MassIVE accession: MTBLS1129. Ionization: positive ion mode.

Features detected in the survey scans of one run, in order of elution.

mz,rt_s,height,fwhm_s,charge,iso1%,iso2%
77.038,114,2.0e4,2,1,6,-
120.879,114,2.0e4,1,-,-,-
93.069,114,1.9e4,3,1,11,-
131.049,114,1.9e4,2,-,-,-
267.029,114,1.7e4,3,-,-,-
302.001,114,1.3e4,3,-,-,-
234.059,114,1.2e4,3,1,25,-
333.991,114,1.1e4,3,1,12,-
391.094,114,8.8e3,2,-,-,-
117.057,114,8.6e3,3,-,-,-
453.064,114,8.5e3,2,1,24,-
251.045,114,7.7e3,2,-,-,-
467.079,114,5.6e3,2,-,-,-
247.128,115,1.0e4,3,-,-,-
286.574,115,5.9e3,2,-,-,-
589.139,115,2.0e4,2,-,-,-
306.051,116,2.0e4,2,-,-,-
573.143,116,1.8e4,2,1,22,-
462.100,116,1.4e4,2,-,-,-
314.047,116,7.9e3,2,-,-,-
315.055,116,5.5e3,2,-,-,-
495.166,116,4.6e3,1,-,-,-
438.603,116,5.9e3,1,3,55,-
367.147,116,3.3e4,3,1,14,-
298.113,116,1.9e4,2,1,16,-
329.206,116,8.0e3,2,2,32,-
367.152,117,2.8e4,3,-,-,-
244.165,117,6.1e3,2,-,-,-
593.299,117,1.4e4,2,-,-,-
401.215,117,6.7e3,2,-,-,-
209.129,117,1.5e4,2,-,-,-
151.034,117,4.3e3,3,-,-,-
240.102,118,2.4e4,2,1,15,-
250.093,118,2.7e4,2,-,-,-
342.165,118,1.3e4,2,1,21,-
262.083,118,8.6e3,2,-,-,-
231.907,118,4.5e3,5,-,-,-
263.593,118,1.8e4,2,-,-,-
574.127,118,1.1e4,2,1,22,-
298.041,118,6.5e3,2,-,-,-
306.542,118,5.5e3,2,2,21,-
305.085,119,3.3e4,2,1,13,-
310.129,119,6.3e3,3,-,-,-
408.222,119,8.3e3,2,2,28,-
350.703,119,6.8e3,3,2,38,-
265.080,119,8.5e3,2,-,-,-
282.119,119,8.1e3,2,-,-,-
236.999,120,4.3e3,3,-,-,-
295.149,120,4.4e3,1,-,-,-
364.873,120,7.6e3,2,-,-,-
203.034,120,5.0e3,17,-,-,-
134.117,121,5.5e3,118,-,-,-
365.213,121,4.4e3,2,-,-,-
88.952,121,2.8e4,1,-,-,-
198.941,121,2.0e4,2,-,-,-
350.835,121,1.1e4,2,-,-,-
77.038,121,9.5e3,1,-,-,-
151.034,121,8.8e3,12,-,-,-
231.907,121,8.0e3,7,-,-,-
88.024,121,4.8e3,1,-,-,-
381.699,121,8.2e3,2,2,38,-
298.040,121,6.9e3,7,-,-,-
239.966,121,4.7e3,8,-,-,-
218.977,121,4.3e3,7,-,-,-
334.652,122,2.1e4,3,2,35,-
262.130,122,8.6e3,2,-,-,-
302.122,122,8.0e3,2,1,17,-
342.061,122,5.2e3,2,-,-,-
430.229,122,3.7e4,2,1,19,-
630.345,122,1.9e4,2,1,29,-
517.261,122,1.2e4,2,-,-,-
201.123,122,1.0e4,3,1,13,-
297.800,122,6.9e3,2,-,-,-
326.145,122,6.3e3,2,-,-,-
223.439,122,5.8e3,1,-,-,-
348.104,122,8.8e3,2,-,-,-
446.200,122,8.5e3,3,2,44,-
407.687,122,7.1e3,2,-,-,-
185.022,122,6.9e3,15,-,-,-
472.240,123,1.5e4,2,1,24,-
273.058,123,1.0e4,2,-,-,-
137.044,123,7.3e3,2,-,-,-
236.070,123,6.9e3,6,-,-,-
118.122,123,6.0e3,21,-,-,-
272.933,123,5.6e3,9,-,-,-
311.124,124,1.2e4,2,-,-,-
446.905,124,4.9e3,3,3,77,-
276.181,124,1.4e4,2,-,-,-
502.250,124,8.8e3,2,1,24,-
377.667,124,6.9e3,2,2,39,-
352.653,124,5.9e3,2,-,-,-
272.936,125,5.9e3,2,-,-,-
396.732,125,4.5e3,4,-,-,-
395.907,125,1.1e4,2,3,84,-
290.159,125,5.0e3,2,-,-,-
405.158,125,3.5e4,2,1,21,-
361.170,125,1.5e4,2,-,-,-
443.116,125,8.5e3,2,-,-,-
202.013,125,4.9e3,10,-,-,-
340.074,126,1.1e4,2,1,21,-
320.854,126,9.0e3,2,3,57,-
172.309,126,7.7e3,2,-,-,-
239.085,127,2.1e4,1,1,13,-
219.111,127,4.5e3,2,-,-,-
258.064,127,3.8e4,2,-,-,-
217.255,127,3.2e4,2,-,-,-
242.100,127,3.0e4,1,-,-,-
261.064,127,1.7e4,3,-,-,-
129.537,127,1.3e4,2,-,-,-
195.123,127,1.3e4,2,-,-,-
150.049,127,1.2e4,2,-,-,-
138.541,127,1.2e4,2,-,-,-
202.108,127,1.1e4,2,-,-,-
299.090,127,1.1e4,2,-,-,-
276.075,127,9.6e3,2,-,-,-
233.077,127,8.5e3,2,-,-,-
317.100,127,6.4e3,2,-,-,-
117.039,127,4.4e3,2,-,-,-
262.130,128,2.7e4,2,-,-,-
334.112,128,2.5e4,2,1,15,-
258.097,128,1.1e4,2,-,-,-
350.084,128,5.5e3,2,-,-,-
312.130,128,4.7e3,2,-,-,-
252.071,128,1.3e4,2,-,-,-
180.087,128,1.1e4,2,-,-,-
406.199,129,1.1e4,2,2,37,-
472.630,129,4.6e3,3,2,49,-
347.851,129,3.0e4,2,3,51,-
247.128,129,2.7e4,2,1,11,-
521.271,129,2.0e4,2,2,50,-
307.505,129,1.3e4,2,3,51,-
407.215,129,1.2e4,1,2,29,-
360.497,129,8.9e3,2,-,-,-
456.246,129,7.9e3,3,1,20,-
201.123,129,7.3e3,2,-,-,-
230.886,129,4.7e3,3,-,-,-
344.684,129,1.3e4,2,2,28,-
460.752,129,5.8e3,2,2,83,-
360.840,129,5.2e3,3,-,-,-
533.256,129,4.7e3,2,-,-,-
70.013,130,5.3e3,88,-,-,-
232.154,130,1.6e4,2,1,15,-
209.128,131,3.3e4,2,1,11,-
390.208,131,5.6e3,2,-,-,-
302.121,131,1.9e4,2,-,-,-
375.206,131,6.3e3,2,3,58,-
255.945,132,1.2e4,13,-,-,-
355.671,132,7.2e3,2,2,36,-
272.933,132,6.4e3,11,-,-,-
384.555,132,4.8e3,2,3,71,-
126.094,132,6.3e3,1,-,-,-
257.979,132,5.7e3,4,-,-,-
176.554,132,5.1e3,120,-,-,-
218.977,132,5.0e3,7,-,-,-
185.125,132,1.0e4,2,-,-,-
139.018,132,8.9e3,111,-,-,-
201.044,132,5.2e3,2,-,-,-
200.602,133,5.9e3,2,-,-,-
543.276,133,4.9e3,2,1,39,-
120.080,133,1.5e4,2,1,8,-
233.155,133,8.9e3,3,-,-,-
203.067,133,8.8e3,2,-,-,-
637.294,133,7.8e3,2,-,-,-
132.101,133,5.3e3,2,-,-,-
254.135,133,5.0e3,2,-,-,-
186.559,133,4.5e3,2,-,-,-
262.126,133,1.5e4,3,-,-,-
349.207,133,1.2e4,2,-,-,-
615.310,133,1.1e4,2,1,32,-
284.109,133,7.4e3,2,-,-,-
211.098,133,6.0e3,2,3,32,-
308.150,133,5.3e3,2,2,43,-
297.481,133,4.9e3,1,-,-,-
631.277,133,4.7e3,1,-,-,-
373.197,134,1.8e4,3,2,36,-
417.244,134,1.6e4,2,1,19,-
261.782,134,6.2e3,2,-,-,-
517.260,134,2.5e4,2,1,24,-
384.184,134,1.8e4,2,2,38,-
729.410,134,1.1e4,2,1,32,-
630.345,134,8.6e3,2,-,-,-
256.459,134,8.4e3,3,3,47,-
413.199,134,6.2e3,2,-,-,-
356.204,134,6.2e3,2,-,-,-
302.196,134,2.8e4,2,-,-,-
391.189,134,1.6e4,2,2,41,-
585.286,134,6.8e3,3,-,-,-
485.357,134,6.3e3,2,1,27,-
530.736,134,5.3e3,2,2,52,-
218.151,135,6.5e3,7,-,-,-
185.023,135,9.0e3,39,-,-,-
391.562,135,7.2e3,2,3,38,-
206.048,135,4.8e3,2,-,-,-
167.013,136,1.4e4,115,-,-,-
466.215,136,5.7e3,2,-,-,-
270.191,136,5.0e3,3,-,-,-
236.999,136,4.6e3,14,-,-,-
318.177,136,3.1e4,2,3,53,-
330.825,136,8.4e3,2,3,44,-
495.731,137,6.3e3,2,2,57,-
502.249,137,5.5e3,2,-,-,-
312.171,137,5.2e3,2,3,64,-
251.629,137,5.1e3,2,-,-,-
257.975,137,5.9e3,5,-,-,-
181.070,137,5.4e3,2,-,-,-
366.192,137,9.6e3,3,3,66,-
359.657,137,5.6e3,3,-,-,-
557.784,137,4.7e3,3,2,70,-
340.684,138,1.8e4,3,2,37,-
239.966,138,5.8e3,16,-,-,-
230.138,138,5.4e3,4,-,-,-
126.991,138,4.5e3,3,-,-,-
142.976,138,2.4e4,24,-,-,-
239.149,138,1.1e4,3,-,-,-
298.096,138,1.8e4,3,-,-,-
136.062,138,6.7e3,5,-,-,-
202.013,138,5.0e3,72,-,-,-
231.907,138,5.8e3,12,-,-,-
272.933,139,6.4e3,4,-,-,-
428.226,139,4.5e3,2,3,58,-
276.181,139,1.9e4,3,-,-,-
615.122,139,6.7e3,3,-,-,-
229.155,140,2.2e4,2,-,-,-
348.176,140,2.1e4,2,-,-,-
346.221,140,1.5e4,2,1,18,-
615.324,140,8.1e3,2,-,-,-
615.131,140,7.6e3,2,-,-,-
243.184,140,3.0e4,2,-,-,-
227.078,140,2.7e4,2,-,-,-
160.075,140,1.1e4,2,-,-,-
166.123,140,6.7e3,2,-,-,-
341.011,140,6.0e3,2,-,-,-
273.071,140,4.4e3,2,-,-,-
289.049,140,3.0e4,2,-,-,-
142.065,140,2.5e4,2,-,-,-
130.064,140,2.4e4,2,-,-,-
243.044,140,1.4e4,2,-,-,-
447.132,140,1.3e4,2,-,-,-
306.039,140,1.3e4,2,1,11,-
373.001,140,8.6e3,2,1,14,-
622.076,140,7.9e3,3,2,90,-
91.054,140,7.5e3,2,-,-,-
302.080,140,5.5e3,2,-,-,-
290.056,140,5.4e3,2,-,-,-
622.328,141,9.5e3,3,2,45,-
284.071,141,7.7e3,3,-,-,-
498.261,141,5.7e3,2,-,-,-
389.201,141,4.9e3,2,-,-,-
497.864,141,4.9e3,3,-,-,-
498.066,141,5.3e3,2,-,-,-
567.090,141,1.6e4,3,-,-,-
590.063,141,1.5e4,2,2,79,-
416.246,141,1.3e4,3,2,46,-
654.339,141,1.0e4,2,-,-,-
523.674,141,8.0e3,2,-,-,-
472.450,141,7.3e3,3,-,-,-
654.090,141,7.2e3,3,-,-,-
472.248,141,6.7e3,3,-,-,-
523.880,141,5.9e3,3,-,-,-
472.652,141,5.8e3,3,-,-,-
566.893,142,2.4e4,2,-,-,-
590.312,142,2.0e4,2,2,41,-
708.107,142,1.8e4,2,2,129,-
566.689,142,1.5e4,2,1,11,-
416.250,142,1.1e4,3,2,52,-
472.254,142,8.6e3,3,-,-,-
717.840,142,7.7e3,2,-,-,-
574.676,142,6.6e3,2,-,-,-
574.284,142,6.1e3,2,-,-,-
523.476,142,5.4e3,2,-,-,-
594.808,142,5.4e3,5,2,54,-
480.247,142,4.9e3,3,-,-,-
523.873,142,4.8e3,2,-,-,-
599.794,142,4.6e3,3,-,-,-
708.356,142,2.5e4,2,2,45,-
567.291,142,1.1e4,2,-,-,-
574.478,142,8.5e3,2,-,-,-
574.684,142,6.8e3,3,-,-,-
717.601,142,5.2e3,2,1,34,-
338.491,142,4.8e3,2,3,63,-
574.882,142,4.4e3,2,-,-,-
386.630,142,2.2e4,2,2,33,-
734.299,142,2.0e4,2,1,32,11
410.227,142,9.0e3,2,-,-,-
577.262,143,8.3e3,2,-,-,-
298.173,143,6.7e3,3,-,-,-
512.275,143,5.2e3,2,2,53,-
257.979,143,5.2e3,5,-,-,-
335.854,143,5.1e3,2,-,-,-
633.331,143,4.9e3,3,3,90,-
594.330,143,4.5e3,3,-,-,-
441.330,143,1.3e4,2,-,-,-
475.504,143,6.7e3,3,-,-,-
718.372,143,5.8e3,2,3,68,-
475.249,143,5.4e3,2,2,55,-
231.910,143,5.0e3,3,-,-,-
418.227,143,1.3e4,2,-,-,-
228.591,143,1.0e4,3,-,-,-
281.110,143,9.0e3,2,-,-,-
682.044,143,8.4e3,2,-,-,-
114.090,143,7.1e3,3,-,-,-
682.710,143,4.9e3,2,-,-,-
534.291,143,1.2e4,2,3,79,-
401.223,143,7.1e3,2,-,-,-
532.780,143,5.9e3,3,-,-,-
532.529,143,4.9e3,2,2,66,-
561.538,144,7.7e3,2,-,-,-
400.972,144,6.8e3,2,-,-,-
561.289,144,6.0e3,3,2,76,-
239.969,144,5.5e3,4,-,-,-
419.894,144,5.4e3,2,3,54,-
590.978,144,5.1e3,2,3,57,-
255.945,144,1.1e4,11,-,-,-
692.042,144,7.5e3,2,3,127,-
257.975,144,5.7e3,3,-,-,-
443.488,144,5.1e3,1,-,-,-
618.810,144,1.1e4,2,2,40,-
618.565,144,8.6e3,2,2,107,-
500.765,144,7.9e3,2,-,-,-
500.515,144,7.3e3,2,2,62,-
521.288,144,6.5e3,2,2,56,-
590.301,144,6.1e3,2,-,-,-
564.793,145,5.0e3,2,-,-,-
360.683,145,4.9e3,2,-,-,-
590.052,145,4.7e3,3,-,-,-
412.560,145,4.4e3,4,-,-,-
332.174,145,9.6e3,2,2,27,-
126.991,145,4.7e3,7,-,-,-
132.101,145,4.6e3,2,-,-,-
558.291,145,7.6e3,2,2,38,-
455.208,145,7.3e3,2,3,76,-
663.335,145,7.2e3,2,2,76,-
676.081,145,6.8e3,3,-,-,-
341.659,145,6.2e3,2,-,-,-
332.422,145,6.1e3,2,-,-,-
437.568,145,5.9e3,2,3,77,-
390.184,145,5.8e3,2,-,-,-
341.909,145,4.5e3,2,-,-,-
448.572,145,4.4e3,2,3,69,-
676.336,146,1.0e4,2,2,46,-
558.284,146,8.6e3,3,-,-,-
572.286,146,1.3e4,2,3,76,-
429.721,146,8.4e3,2,-,-,-
272.933,146,6.9e3,3,-,-,-
558.035,146,6.5e3,3,2,79,-
558.535,146,4.6e3,2,-,-,-
283.175,146,1.7e4,2,-,-,-
429.474,146,8.1e3,3,2,55,-
160.074,146,5.8e3,2,-,-,-
549.758,146,5.2e3,2,2,66,-
154.990,146,4.8e3,65,-,-,-
686.314,147,1.5e4,2,-,-,-
362.634,147,1.0e4,2,-,-,-
527.783,147,5.6e3,2,2,59,-
155.154,147,1.9e4,2,1,10,-
504.936,147,6.0e3,2,1,25,-
517.301,147,7.0e3,2,1,26,-
218.977,147,4.7e3,5,-,-,-
255.945,148,1.2e4,5,-,-,-
316.208,148,6.9e3,2,-,-,-
218.151,148,6.1e3,29,-,-,-
418.199,148,6.1e3,1,2,34,-
382.222,148,5.2e3,3,2,45,-
548.949,148,5.1e3,3,3,100,-
447.524,148,7.8e3,2,3,72,-
434.874,148,1.6e4,2,3,68,-
651.804,148,9.4e3,2,2,71,-
118.122,148,5.7e3,7,-,-,-
454.726,149,1.1e4,2,-,-,-
353.653,149,1.1e4,2,2,37,-
461.246,149,1.0e4,2,3,64,-
436.194,149,7.0e3,2,1,31,-
706.293,149,5.6e3,3,2,73,-
483.851,149,5.5e3,2,3,72,-
443.691,149,4.7e3,2,2,47,-
687.324,149,2.9e4,2,2,69,-
471.204,149,2.5e4,2,3,69,-
353.906,149,7.9e3,2,-,-,-
301.118,149,6.1e3,4,-,-,-
465.879,149,5.2e3,2,-,-,-
236.999,149,4.8e3,6,-,-,-
686.290,149,4.5e3,2,-,-,-
368.159,149,3.0e4,2,-,-,-
734.805,149,2.2e4,2,2,67,-
488.281,149,2.0e4,2,1,25,-
477.785,149,2.0e4,1,3,63,-
502.858,149,1.9e4,2,3,73,-
417.244,149,1.7e4,2,1,23,-
377.396,149,1.4e4,2,2,26,-
617.325,149,1.3e4,2,1,32,-
472.201,149,1.2e4,3,2,40,-
726.823,149,1.2e4,2,2,79,-
304.162,149,1.1e4,2,-,-,-
497.537,149,8.6e3,2,3,84,-
507.714,149,8.2e3,2,-,-,-
363.914,149,6.5e3,2,-,-,-
743.306,149,6.5e3,2,1,33,-
498.194,149,5.3e3,2,-,-,-
485.880,149,5.2e3,2,-,-,-
814.345,149,4.5e3,1,1,44,-
